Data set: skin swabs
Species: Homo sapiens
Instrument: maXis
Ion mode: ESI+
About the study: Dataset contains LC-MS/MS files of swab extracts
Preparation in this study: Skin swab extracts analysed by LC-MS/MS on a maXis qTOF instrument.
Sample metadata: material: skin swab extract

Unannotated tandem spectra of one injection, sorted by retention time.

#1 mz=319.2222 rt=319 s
(319.2265,1000) (317.2057,233) (255.2152,222) (149.0976,220) (275.2354,213)
(301.2221,209) (271.2066,189) (273.2159,178) (179.1077,161) (225.1216,143)

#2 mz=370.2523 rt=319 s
(167.1087,1000) (335.2223,509) (307.2267,355) (268.2608,320) (353.2278,244)
(281.1550,157) (311.1912,152) (335.1558,141) (351.2230,137) (209.1514,133)

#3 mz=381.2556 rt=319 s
(381.2601,1000) (255.2056,204) (195.1903,158) (171.0622,137) (193.1248,137)
(339.1696,117) (289.2265,102) (165.1331,97) (379.2637,93) (257.2220,83)

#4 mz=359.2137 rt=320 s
(359.2189,1000) (357.2104,372) (339.1943,111) (226.2157,111) (301.2167,101)
(177.1287,66) (300.2151,61) (293.1630,59) (319.2303,54) (315.1933,53)

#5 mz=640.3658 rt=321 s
(560.4131,1000) (561.4185,285) (359.2178,143) (327.1935,117) (297.1680,99)
(325.1415,98) (347.2223,72) (147.1006,70) (268.1628,67) (335.2130,64)

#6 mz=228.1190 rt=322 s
(135.1184,1000) (115.9737,957) (209.1882,796) (149.1303,753) (194.0676,592)
(186.9512,548) (137.1335,430)

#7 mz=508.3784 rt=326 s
(226.2154,1000) (508.3847,508) (464.3576,214) (227.2191,146) (465.3638,74)
(505.9702,55) (237.0866,46) (464.1974,44) (366.7465,42) (505.8175,42)

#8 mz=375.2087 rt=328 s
(207.1734,1000) (299.2100,874) (295.2081,864) (357.2635,845) (226.2254,777)
(373.2215,767) (199.1396,670) (315.1937,660) (112.1340,641) (360.1945,641)

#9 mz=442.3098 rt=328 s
(373.1564,1000) (440.3409,978) (109.1006,812) (440.2848,702) (381.2806,663)
(396.1845,613) (413.2137,586) (283.8311,580) (439.7899,542) (271.1321,492)

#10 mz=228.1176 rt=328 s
(228.1192,1000) (109.0993,173) (151.0421,95) (167.1444,87) (209.1650,82)
(183.1809,75)

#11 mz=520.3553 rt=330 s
(457.3272,1000) (411.3299,656) (458.3242,570) (412.3292,328) (485.3239,319)
(439.3181,213) (219.1707,195) (228.1243,179) (503.3364,165) (351.3110,157)

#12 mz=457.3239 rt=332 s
(441.3018,1000) (187.1481,632) (395.2915,291) (457.3303,267) (377.2855,224)
(393.2783,215) (442.2960,190) (201.1625,190) (375.2670,186) (207.1372,164)

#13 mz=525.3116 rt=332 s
(481.2928,1000) (482.2883,730) (522.3163,281) (228.1229,267) (525.3038,260)
(449.2745,162) (482.3355,149) (265.1940,146) (321.1733,141) (115.1157,133)

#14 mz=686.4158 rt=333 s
(228.1201,1000) (229.1222,230) (371.2003,102) (339.1901,88) (482.2896,76)
(517.7774,75) (352.2546,75) (139.0796,71) (212.0858,70) (519.1135,66)

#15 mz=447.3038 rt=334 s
(445.3129,1000) (416.2393,296) (447.3078,288) (389.3055,259) (245.0899,243)
(387.2942,226) (133.0869,199) (266.0840,197) (239.1768,195) (181.1567,190)

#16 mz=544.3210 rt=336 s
(228.1212,1000) (339.2551,623) (133.0854,493) (226.1071,464) (542.3760,435)
(177.1187,365) (184.0698,356) (365.7158,332) (522.0023,315) (321.1840,291)

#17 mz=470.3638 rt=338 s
(453.3427,1000) (453.3031,442) (468.3584,303) (327.1965,278) (454.2992,274)
(133.0848,265) (277.0929,261) (221.1587,242) (339.6968,237) (89.0624,218)

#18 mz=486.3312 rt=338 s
(484.3825,1000) (317.6930,731) (131.0890,533) (228.1271,529) (199.1481,507)
(413.2469,471) (173.0986,467) (413.1164,458) (413.2976,436) (249.1890,432)

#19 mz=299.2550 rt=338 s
(255.2132,1000) (253.2017,741) (299.2542,484) (151.1588,374) (284.1761,363)
(89.0620,349) (109.1059,346) (241.2015,336) (155.0895,332) (263.2667,312)

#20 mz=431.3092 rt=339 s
(228.1201,1000) (195.1363,986) (181.1261,952) (149.1310,736) (190.1338,608)
(97.0657,566) (131.0958,552) (161.0937,538) (359.2303,538) (131.0539,533)

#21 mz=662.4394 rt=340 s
(662.4438,1000) (347.2215,99) (350.7001,89) (347.1717,89) (327.2068,81)
(483.3270,80) (660.4651,76) (455.2771,75) (660.5132,74) (511.6573,70)

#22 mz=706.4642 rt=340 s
(706.4679,1000) (704.5166,244) (368.2543,208) (399.1889,161) (102.0522,149)
(131.0920,145) (273.2478,145) (481.6682,143) (378.1978,142) (550.3248,138)

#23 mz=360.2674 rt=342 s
(206.1390,1000) (188.1269,848) (318.3009,726) (360.2705,659) (315.1931,604)
(315.1580,460) (187.1121,451) (87.0425,351) (274.2235,348) (134.0833,320)

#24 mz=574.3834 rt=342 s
(572.4186,1000) (258.2801,982) (494.1910,910) (187.1095,902) (493.2934,866)
(564.3439,830) (178.1208,804) (189.1284,777) (226.2210,741) (221.1436,732)

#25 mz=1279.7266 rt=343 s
(337.1768,1000) (651.3686,516) (652.3652,255) (338.1773,180) (653.3950,144)
(966.5475,100) (967.5609,97) (965.5681,87) (340.1953,81) (357.2000,52)

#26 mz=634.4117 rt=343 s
(319.2262,1000) (317.2104,181) (315.1965,160) (320.2288,147) (318.2150,73)
(631.3519,60) (316.1964,57) (272.2037,32) (321.2433,31)

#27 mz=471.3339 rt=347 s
(471.3360,1000) (221.1339,522) (469.3155,494) (177.1133,324) (271.1617,310)
(209.1225,304) (423.2931,296) (209.0201,279) (241.1958,279) (211.1033,274)

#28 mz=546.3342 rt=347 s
(228.1201,1000) (339.1907,143) (340.2026,108) (231.1176,76) (339.1657,70)
(509.5061,62) (531.3077,62) (438.7770,61) (229.1044,59) (207.1324,56)

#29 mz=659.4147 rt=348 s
(339.1935,1000) (341.2058,452) (340.1955,242) (133.0880,131) (281.0726,97)
(380.2195,84) (240.0724,78) (172.1040,76) (366.2899,75) (338.2379,72)

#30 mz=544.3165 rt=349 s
(228.1208,1000) (133.0851,300) (229.1217,278) (226.1003,187) (542.4286,169)
(339.1974,135) (87.0573,130) (230.1631,116) (285.1772,116) (505.0703,113)

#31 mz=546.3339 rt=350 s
(228.1221,1000) (229.1286,71) (487.2162,51) (544.3243,44) (538.8160,40)
(341.2001,36) (319.2221,36) (333.7140,35) (189.1519,35) (89.0579,35)

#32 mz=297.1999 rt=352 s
(249.0680,1000) (204.0052,933) (228.1667,808) (169.0996,740) (191.1778,644)
(291.8563,644) (254.2893,615) (257.2290,558) (139.0756,548) (187.0699,462)

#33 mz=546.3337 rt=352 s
(228.1218,1000) (229.1216,162) (341.2243,95) (543.4237,57) (207.1249,56)
(463.2892,41) (165.1300,39) (505.2815,35) (543.3777,34) (302.2083,34)

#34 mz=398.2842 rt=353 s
(398.2889,1000) (319.2828,169) (341.2300,115) (357.1418,90) (347.1478,74)
(80.9456,71) (151.0808,67) (340.0968,65) (358.1476,61) (279.2339,60)

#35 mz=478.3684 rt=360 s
(240.2321,1000) (478.3740,664) (241.2346,146) (450.3760,51) (434.3470,49)
(212.2385,41)

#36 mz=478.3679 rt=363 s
(240.2325,1000) (478.3737,618) (241.2342,163) (434.3495,99) (450.3791,49)
(212.2382,42) (435.3541,34)

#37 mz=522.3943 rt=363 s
(240.2323,1000) (522.4010,313) (478.3744,268) (241.2333,74) (479.3744,62)
(133.0843,34) (514.2963,33) (212.2317,31)

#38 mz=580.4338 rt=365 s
(254.2475,1000) (580.4425,251) (536.4175,131) (255.2474,83) (537.4135,64)
(578.1330,46) (240.2303,44) (577.1305,36) (157.1243,33)

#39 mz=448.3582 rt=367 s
(254.2487,1000) (448.3626,197) (255.2533,149) (103.0785,116) (407.3853,106)
(133.0825,97) (117.0997,92) (240.2315,91) (163.1087,84) (342.1682,82)

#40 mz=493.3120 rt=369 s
(493.3140,1000) (133.0882,342) (446.2807,326) (254.2469,303) (451.2127,267)
(283.1961,261) (249.1639,259) (470.3055,259) (157.0242,255) (355.2762,238)

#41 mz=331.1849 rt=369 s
(203.1060,1000) (229.1223,463) (243.1370,195) (285.1908,194) (204.1073,169)
(240.2679,162) (173.0565,137) (227.1028,89) (151.0987,76) (215.1098,66)

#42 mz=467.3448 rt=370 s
(467.3517,1000) (407.3324,393) (201.1650,358) (219.1751,188) (408.3383,122)
(187.1525,122) (189.1652,115) (389.3165,114) (213.1718,111) (175.1525,92)

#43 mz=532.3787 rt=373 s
(532.3848,1000) (515.3561,409) (403.2322,335) (516.3652,240) (471.3126,213)
(279.1895,212) (473.3335,212) (384.3073,201) (277.2091,195) (85.0653,172)

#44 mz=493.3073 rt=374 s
(229.2147,1000) (227.2002,816) (254.1471,731) (209.1396,609) (255.2523,538)
(313.2738,528) (105.0681,476) (410.1646,467) (472.3531,434) (299.0493,429)

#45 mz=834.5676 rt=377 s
(227.1994,1000) (834.5768,896) (228.2016,77) (133.0871,70) (707.4932,57)
(359.2814,38) (177.1078,38) (497.3547,37) (830.4360,36) (832.5234,32)

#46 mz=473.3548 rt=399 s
(272.1434,1000) (471.3098,848) (259.2421,646) (141.1683,480) (175.1472,458)
(163.1490,437) (149.1299,415) (456.3665,415) (119.0873,412) (133.0850,412)

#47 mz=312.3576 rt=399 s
(312.3615,1000) (310.3475,217) (105.0701,75) (209.1148,35) (279.2446,26)
(220.1192,25) (162.0995,24) (193.0943,23) (212.1535,23) (310.2969,23)

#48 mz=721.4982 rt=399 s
(721.5072,1000) (719.4868,148) (221.1364,30) (177.1091,27) (718.5095,26)
(718.5570,25) (261.2226,24) (89.0589,16) (349.2713,16) (353.2194,16)

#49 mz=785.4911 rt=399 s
(785.5018,1000) (782.5486,26) (781.5361,15) (650.5695,12) (764.5255,12)
(686.3663,12) (419.2642,11) (243.1347,11) (347.1745,11) (685.3684,11)

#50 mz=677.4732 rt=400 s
(677.4791,1000) (675.4697,78) (305.2546,23) (121.0670,21) (133.0870,18)
(221.1376,17) (261.2164,16) (674.4736,15) (252.1405,14) (419.3076,12)

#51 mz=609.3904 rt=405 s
(609.3987,1000) (606.3928,124) (606.8915,122) (509.2743,52) (191.1311,43)
(607.3986,39) (243.1160,38) (189.1515,31) (229.2212,30) (287.2292,25)

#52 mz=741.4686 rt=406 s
(741.4783,1000) (435.2215,115) (739.4631,54) (641.3387,40) (127.1122,39)
(479.3243,38) (517.7862,36) (343.2367,35) (215.1316,35) (738.5068,34)

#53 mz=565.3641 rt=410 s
(565.3695,1000) (562.8716,279) (562.3721,147) (563.3681,75) (205.1468,66)
(229.2161,43) (219.1578,42) (259.1171,41) (267.1405,40) (192.1372,39)

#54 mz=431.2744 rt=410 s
(429.3161,1000) (329.1786,881) (431.2798,865) (311.2887,680) (308.1783,598)
(213.0864,422) (428.3885,385) (119.0859,377) (312.2957,373) (89.0640,365)

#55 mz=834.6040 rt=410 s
(834.6104,1000) (133.0852,403) (831.4404,183) (283.1751,142) (369.1742,142)
(263.1788,135) (251.1877,134) (177.1111,130) (343.1831,127) (165.0891,122)

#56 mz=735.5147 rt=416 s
(735.5218,1000) (193.0501,40) (733.5863,15) (733.5357,10) (377.2798,10)
(700.4521,9) (708.4897,9) (732.4757,8) (569.2621,8) (732.8003,7)

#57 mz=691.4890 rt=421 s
(691.4941,1000) (391.2477,22) (389.2332,14) (688.9543,12) (188.1040,11)
(689.4145,10) (203.1600,10) (228.1246,10) (689.4802,9) (288.2578,9)

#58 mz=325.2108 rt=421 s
(257.0426,1000) (267.1624,1000) (282.3239,946) (285.1321,919) (304.1799,865)
(285.2785,838) (304.2218,635) (303.1861,459) (171.2155,311) (80.9457,284)

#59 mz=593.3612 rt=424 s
(593.3657,1000) (591.3899,863) (133.0886,101) (232.1341,87) (284.2138,74)
(227.2019,73) (507.2512,73) (476.2894,72) (590.8914,68) (117.0453,68)

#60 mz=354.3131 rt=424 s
(331.3026,1000) (313.2929,759) (101.0398,515) (332.3047,445) (243.2161,331)
(113.0812,328) (298.2594,321) (333.2959,298) (149.1290,264) (118.0307,251)

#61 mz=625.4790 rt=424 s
(622.0270,1000) (125.1332,923) (185.1813,852) (229.2146,652) (104.0778,643)
(623.0348,628) (623.3705,628) (287.2636,571) (215.2017,566) (592.2907,533)

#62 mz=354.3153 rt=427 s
(354.3206,1000) (331.3022,931) (332.3092,278) (117.0702,163) (320.0233,135)
(95.0303,133) (147.0828,133) (155.0914,132) (315.3068,125) (229.1309,120)

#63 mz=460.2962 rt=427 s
(460.3023,1000) (133.0860,122) (225.0434,115) (373.0995,96) (91.0781,94)
(371.1037,90) (439.3452,90) (177.1636,86) (169.1896,83) (147.1034,82)

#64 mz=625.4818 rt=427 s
(243.2302,1000) (175.1327,784) (625.4824,610) (482.3164,458) (621.9056,454)
(622.0276,415) (388.7664,401) (197.1797,390) (257.2603,372) (131.1080,354)

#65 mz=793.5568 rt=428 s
(793.5650,1000) (790.6115,19) (791.5148,10) (790.5445,8) (789.6245,8)
(450.2746,7) (760.5076,7) (296.6983,6) (147.1004,6) (595.2018,5)

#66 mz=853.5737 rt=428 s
(853.5847,1000) (851.5632,81) (849.6288,33) (850.6257,32) (850.5465,15)
(133.0905,14) (850.5833,14) (338.9763,13) (851.4662,13) (826.7504,12)

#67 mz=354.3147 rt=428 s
(354.3179,1000) (331.3003,746) (338.3399,214) (228.1220,207) (295.2937,186)
(314.2994,184) (145.1065,135) (117.0745,124) (143.0853,121) (131.0852,120)

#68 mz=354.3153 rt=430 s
(331.3011,1000) (354.3162,826) (313.2908,288) (117.0758,251) (295.2874,219)
(332.3031,212) (103.0587,174) (349.3116,174) (97.0461,172) (85.0494,168)

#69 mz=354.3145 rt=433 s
(354.3165,1000) (331.3044,562) (313.2955,269) (113.0765,228) (332.3028,213)
(349.3030,156) (149.0773,112) (131.0888,97) (228.1171,95) (246.0820,91)

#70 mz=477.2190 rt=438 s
(283.1735,1000) (477.2236,333) (133.0850,323) (177.1147,136) (475.3034,100)
(361.1750,88) (221.1378,67) (229.2143,65) (395.1327,63) (227.2395,59)

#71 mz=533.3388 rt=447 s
(533.3462,1000) (153.1016,143) (531.3519,132) (133.0836,126) (275.2221,117)
(177.1163,111) (147.1004,106) (531.3015,105) (229.1173,103) (530.3349,102)

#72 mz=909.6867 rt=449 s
(455.3501,1000) (409.3436,751) (456.3537,382) (437.3424,342) (205.1572,325)
(249.1844,294) (189.1683,261) (203.1780,199) (187.1486,173) (438.3551,159)

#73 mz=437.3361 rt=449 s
(437.3421,1000) (163.1539,566) (391.3478,523) (310.3228,407) (240.2303,358)
(434.7815,344) (123.1169,295) (224.8228,278) (173.1492,271) (379.1868,248)

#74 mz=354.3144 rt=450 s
(354.3193,1000) (331.3040,700) (332.3079,333) (313.2943,184) (147.0830,151)
(131.0893,104) (158.9589,100) (95.0143,91) (349.3186,89) (99.0621,86)

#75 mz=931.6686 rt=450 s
(273.2457,1000) (179.0695,913) (477.3402,880) (219.1597,833) (478.3608,825)
(478.2009,809) (745.4055,801) (519.3608,785) (478.3195,754) (249.1771,738)

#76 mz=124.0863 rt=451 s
(124.0871,1000) (115.9677,77)

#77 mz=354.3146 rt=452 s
(331.3006,1000) (313.2887,489) (332.3015,385) (147.0803,191) (121.0681,125)
(333.3068,121) (118.0751,99) (154.1114,89) (101.0438,84) (77.0044,79)

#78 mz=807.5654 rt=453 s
(807.5753,1000) (805.5744,84) (636.4182,38) (738.9755,35) (805.4929,32)
(242.8528,28) (241.2168,27) (353.2744,26) (213.1292,23) (237.1479,23)

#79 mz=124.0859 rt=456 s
(124.0881,1000) (123.1190,216) (123.0902,118) (124.0362,57)

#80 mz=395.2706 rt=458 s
(228.1181,1000) (282.0224,730) (195.0770,703) (352.8226,676) (349.0270,658)
(393.2954,613) (379.3491,496) (355.2864,477) (261.1317,459) (299.3028,414)

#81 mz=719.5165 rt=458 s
(719.5224,1000) (625.0974,30) (373.2214,28) (161.1301,26) (716.9673,22)
(287.7032,22) (251.1644,21) (622.3772,19) (185.8837,19) (170.9116,18)

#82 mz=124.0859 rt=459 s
(124.0863,1000) (123.0877,229) (124.1150,165) (123.0422,69)

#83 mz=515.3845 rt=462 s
(513.3867,1000) (473.2669,721) (371.2541,680) (161.1141,634) (228.1248,634)
(487.3494,628) (300.7088,605) (229.2165,599) (162.1309,506) (499.3882,506)

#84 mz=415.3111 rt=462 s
(117.0906,1000) (175.1322,530) (118.0963,470) (177.1149,444) (233.1734,406)
(174.8434,376) (108.0851,350) (408.3036,346) (193.1591,321) (119.9913,299)

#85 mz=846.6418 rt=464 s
(846.6463,1000) (117.0942,187) (173.1588,181) (287.2647,136) (843.6320,136)
(807.9987,122) (115.1096,116) (539.8591,98) (844.5771,98) (829.6216,95)

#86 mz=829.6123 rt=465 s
(173.1536,1000) (231.1987,351) (174.1557,320) (349.2672,316) (289.2434,223)
(106.0567,204) (405.3123,192) (290.2381,180) (390.7729,172) (175.1591,167)

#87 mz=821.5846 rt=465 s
(821.5949,1000) (818.6104,43) (663.4445,27) (101.0646,20) (819.5354,20)
(147.1032,18) (788.4123,17) (287.2481,17) (107.9672,16) (230.1253,16)

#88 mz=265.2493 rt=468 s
(265.2526,1000) (129.1319,433) (121.0993,343) (123.1152,282) (207.2163,253)
(242.0641,253) (149.1332,229) (207.1150,196) (205.1928,176)

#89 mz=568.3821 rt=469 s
(568.3876,1000) (566.4006,112) (565.6387,111) (566.6500,109) (186.1956,72)
(387.2433,64) (161.9726,56) (566.6115,48) (181.1250,46) (274.2469,45)

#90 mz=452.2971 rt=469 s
(452.2935,1000) (368.3457,952) (298.3478,589) (329.6834,526) (450.2194,516)
(124.0820,500) (177.1300,495) (347.2039,458) (103.0730,447) (135.0755,432)

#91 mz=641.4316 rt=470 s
(641.4337,1000) (559.4198,247) (229.2124,107) (639.4577,96) (639.4073,94)
(561.4128,63) (215.1997,57) (560.4308,52) (185.1909,49) (103.0737,47)

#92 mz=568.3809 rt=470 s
(568.3889,1000) (133.0871,124) (565.6459,113) (250.1826,88) (286.2100,87)
(228.1234,74) (344.4150,74) (565.8904,74) (565.9240,61) (282.2970,59)

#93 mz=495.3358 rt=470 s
(495.3416,1000) (401.0063,180) (493.3149,145) (103.0764,142) (428.8960,140)
(197.1195,133) (447.9828,131) (413.2655,122) (219.1531,114) (311.2871,97)

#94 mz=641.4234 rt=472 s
(641.4301,1000) (559.4127,414) (147.1017,217) (560.4224,162) (639.4147,131)
(111.1128,119) (639.4547,118) (283.2594,110) (243.2348,109) (559.4592,103)

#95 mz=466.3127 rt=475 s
(173.1592,1000) (243.1728,954) (410.8890,954) (453.3755,876) (287.2713,831)
(330.3029,775) (421.9687,741) (429.2845,730) (269.2602,719) (80.9486,708)

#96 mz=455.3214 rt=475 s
(173.1546,1000) (455.3247,923) (452.5165,883) (231.1956,732) (429.2900,625)
(81.0311,612) (453.2688,458) (371.2564,344) (234.1943,338) (453.5295,321)

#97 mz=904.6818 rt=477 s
(904.6938,1000) (289.2472,110) (901.6613,107) (292.2165,104) (823.0147,103)
(215.1648,99) (902.6608,93) (467.3197,89) (437.7167,84) (739.4305,83)

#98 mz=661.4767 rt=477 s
(661.4852,1000) (659.4692,122) (445.3005,82) (505.3026,78) (238.1290,75)
(276.2331,70) (319.2214,69) (85.0663,65) (452.2344,60) (226.1078,58)

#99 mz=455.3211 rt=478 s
(453.5273,1000) (185.1397,701) (452.5157,580) (173.1515,459) (228.2421,341)
(231.1883,314) (228.1213,311) (370.2298,311) (233.1765,287) (117.0916,269)

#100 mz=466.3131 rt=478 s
(466.3143,1000) (349.2879,249) (228.1189,239) (185.1359,223) (145.1206,211)
(214.2670,203) (300.1283,203) (325.2663,203) (366.2379,199) (130.9441,191)

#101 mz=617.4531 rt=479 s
(617.4602,1000) (115.0750,86) (615.4446,66) (241.0736,50) (598.7151,50)
(229.2127,43) (281.1853,42) (353.2964,42) (131.1045,41) (419.2705,40)

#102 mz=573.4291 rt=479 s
(573.4361,1000) (127.1469,78) (243.1379,72) (261.2248,65) (352.9778,62)
(445.2851,60) (87.0478,58) (234.1797,56) (143.1061,54) (419.2249,53)

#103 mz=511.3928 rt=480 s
(261.2239,1000) (191.1440,518) (262.2268,418) (89.0612,415) (103.0803,358)
(256.2750,351) (177.1213,326) (237.1716,323) (388.2454,320) (87.0675,316)

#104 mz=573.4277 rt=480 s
(573.4340,1000) (228.1217,109) (571.4140,100) (299.0198,55) (368.9833,55)
(103.0739,50) (173.0960,50) (335.8179,47) (459.2746,40) (87.0400,36)

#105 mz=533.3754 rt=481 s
(533.3800,1000) (531.3624,113) (530.4138,100) (157.1234,42) (531.4088,37)
(255.1585,33) (183.0644,29) (293.0869,26) (201.0663,25) (319.7937,24)

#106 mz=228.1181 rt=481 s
(228.1216,1000) (97.0698,130) (179.9792,121) (198.9805,117) (163.9638,105)
(145.9510,103) (156.1412,37)

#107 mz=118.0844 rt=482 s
(118.0875,1000) (116.9719,161) (117.9664,142) (118.1321,109)

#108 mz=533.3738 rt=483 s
(533.3794,1000) (531.3594,95) (376.7411,59) (467.0477,52) (531.2493,51)
(145.1272,48) (215.1627,44) (424.7897,44) (228.1179,41) (334.9785,41)

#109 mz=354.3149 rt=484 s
(354.3175,1000) (331.3017,967) (332.3012,222) (313.2881,168) (93.0359,103)
(333.3017,71) (101.0419,70) (147.0841,69) (95.0178,66) (113.0803,48)

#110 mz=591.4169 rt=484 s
(591.4214,1000) (588.4456,297) (228.1180,109) (589.4216,90) (352.3584,82)
(589.4525,81) (103.0665,76) (349.8184,60) (387.2527,59) (213.1105,57)

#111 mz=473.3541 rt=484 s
(115.1116,1000) (175.1330,686) (228.1189,421) (173.1517,417) (117.0921,400)
(364.0784,345) (384.2068,314) (87.0766,303) (333.1934,300) (176.1355,293)

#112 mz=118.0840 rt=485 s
(118.0865,1000) (91.0482,82)

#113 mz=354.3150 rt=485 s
(331.3040,1000) (354.3179,906) (332.3045,235) (313.2907,200) (113.0767,66)
(117.0727,65) (349.3132,56) (333.3050,51) (95.0157,49) (320.0164,47)

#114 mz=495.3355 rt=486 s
(495.3370,1000) (115.1111,47) (214.1511,42) (251.1794,29) (455.3123,26)
(185.1377,25) (447.2944,18) (78.9177,17) (243.8099,17) (173.1651,17)

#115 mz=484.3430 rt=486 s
(173.1518,1000) (115.1111,542) (174.1604,482) (231.1941,366) (116.1146,273)
(214.1542,269) (369.2490,240) (117.0893,223) (175.1325,222) (81.0341,217)

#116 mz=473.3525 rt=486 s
(175.1344,1000) (117.0909,816) (115.1106,673) (173.1559,396) (233.1743,302)
(115.0754,229) (176.1367,121) (291.2188,110) (116.1161,104) (470.4994,104)

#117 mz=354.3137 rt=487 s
(354.3187,1000) (331.3044,727) (332.3061,177) (313.2892,86) (113.0783,60)
(147.0847,47) (295.2763,41) (99.0679,39) (131.0672,37) (105.0479,35)

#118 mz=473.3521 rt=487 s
(175.1339,1000) (117.0911,774) (173.1539,510) (233.1758,313) (115.1131,313)
(291.2208,194) (174.1516,124) (349.2492,110) (425.3017,106) (155.0984,75)
